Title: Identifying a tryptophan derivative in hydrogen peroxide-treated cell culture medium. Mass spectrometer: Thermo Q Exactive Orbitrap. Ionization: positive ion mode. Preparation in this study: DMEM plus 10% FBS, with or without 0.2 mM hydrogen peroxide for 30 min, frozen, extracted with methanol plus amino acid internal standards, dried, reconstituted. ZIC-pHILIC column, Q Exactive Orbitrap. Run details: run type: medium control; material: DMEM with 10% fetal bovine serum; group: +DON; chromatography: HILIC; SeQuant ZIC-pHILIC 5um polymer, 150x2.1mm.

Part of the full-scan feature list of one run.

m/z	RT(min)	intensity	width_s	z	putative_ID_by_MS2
388.2528	3.26	1.5e6	9	1
221.0737	3.29	1.2e7	14	1
193.1431	3.29	3.1e6	9	1
210.1695	3.29	8.0e5	9	-
344.2268	3.31	4.3e6	9	1
201.1229	3.31	2.9e6	8	1
233.1100	3.31	1.3e6	17	1
230.1745	3.31	8.6e5	8	-
212.1640	3.31	5.8e5	8	-
179.0634	3.33	1.3e6	13	1
142.0974	3.33	9.9e5	6	-
165.0309	3.33	8.0e5	8	-
184.1077	3.33	7.8e5	6	-
187.1073	3.33	7.4e5	8	-
327.2002	3.33	6.2e5	9	-
172.1329	3.33	4.7e5	15	-
300.2006	3.36	2.7e7	6	1	C12H30NO7+
283.1741	3.36	9.7e6	6	1
157.1332	3.36	7.6e6	10	1	C8H17N2O+
159.1124	3.36	4.7e6	8	1
265.1636	3.36	2.3e6	6	1	C12H25O6+
215.1385	3.36	1.6e6	6	-
73.0766	3.36	1.0e6	9	-
274.2729	3.36	9.5e5	19	1
262.1639	3.36	7.6e5	8	-
156.1381	3.36	6.8e5	10	-
276.1220	3.36	6.4e5	6	1
98.0717	3.36	6.3e5	6	-
372.1540	3.36	6.0e5	6	-
239.1481	3.39	7.7e7	7	1	C10H23O6+
256.1745	3.39	4.9e7	7	1
194.1171	3.39	1.7e6	10	-
176.0736	3.39	1.0e6	7	-
183.1012	3.39	8.7e5	8	-
180.0806	3.39	8.2e5	7	1
198.1483	3.39	6.2e5	7	-
216.1588	3.39	5.9e5	8	-
279.1484	3.39	5.8e5	7	-
275.1413	3.39	5.1e5	7	-
201.1117	3.39	4.2e5	7	-
187.1436	3.42	6.7e5	15	1
279.1427	3.42	5.1e5	18	-
195.0715	3.47	5.8e5	6	-
195.1710	3.49	1.1e6	8	-
98.0716	3.51	6.6e5	6	-
112.0871	3.51	4.2e5	7	-
195.1220	3.56	1.1e8	21	1
212.1484	3.56	1.6e7	21	1
192.1591	3.56	5.1e6	20	1
133.0857	3.56	2.2e6	23	1
177.1117	3.56	1.5e6	25	1	C8H17O4+
174.1121	3.56	1.0e6	25	1
173.0740	3.56	7.8e5	12	1
223.9489	3.56	6.5e5	32	-
217.1039	3.56	5.6e5	17	1
302.9161	3.56	4.3e5	34	-
117.1023	3.58	2.9e6	13	1
258.1479	3.58	2.8e6	17	1
195.1718	3.61	9.7e5	17	1
143.1176	3.65	4.4e6	16	-
145.0968	3.65	4.3e6	17	-	C6H13N2O2+
114.0914	3.65	3.0e6	17	1
100.0760	3.65	9.6e5	17	-
165.0477	3.65	7.5e5	13	1
215.0695	3.65	5.1e5	14	1
88.0761	3.67	1.2e6	20	1
142.0860	3.71	8.2e5	17	1
166.0651	3.73	4.4e5	43	-
152.0161	3.75	9.9e5	9	1
160.0753	3.75	6.4e5	13	1
236.0909	3.75	5.2e5	49	1
162.0580	3.75	5.0e5	44	-
198.0519	3.80	2.1e6	13	1
222.0518	3.80	4.3e5	14	1
181.0255	3.82	3.7e6	13	1	C5H10O5P+
235.1167	3.88	4.5e5	30	-
167.9933	3.93	9.6e5	12	1
98.0717	3.99	7.7e5	5	-
112.0871	3.99	5.1e5	5	-
151.0961	4.05	2.4e7	26	1
89.0602	4.05	1.8e6	27	1
168.1226	4.07	1.1e7	26	1	C6H18NO4+
130.0861	4.07	1.3e6	27	1
151.0324	4.14	9.5e5	13	1
298.0958	4.23	6.5e5	29	1
144.9818	4.27	8.2e6	25	1
233.9141	4.27	8.5e5	17	-
235.9122	4.27	7.2e5	17	1
296.0426	4.27	6.8e5	23	1
221.0161	4.27	5.1e5	22	1
73.0766	4.36	4.8e5	5	-
123.0799	4.42	7.9e5	5	-
131.0813	4.44	1.6e7	18	1
88.0761	4.44	5.0e6	18	-
159.1124	4.44	2.4e6	22	1
89.0714	4.47	7.2e6	15	1
174.0545	4.47	9.5e5	38	-
146.0597	4.49	4.2e5	16	1
79.0217	4.55	1.9e7	18	1
123.0306	4.55	2.0e6	5	1
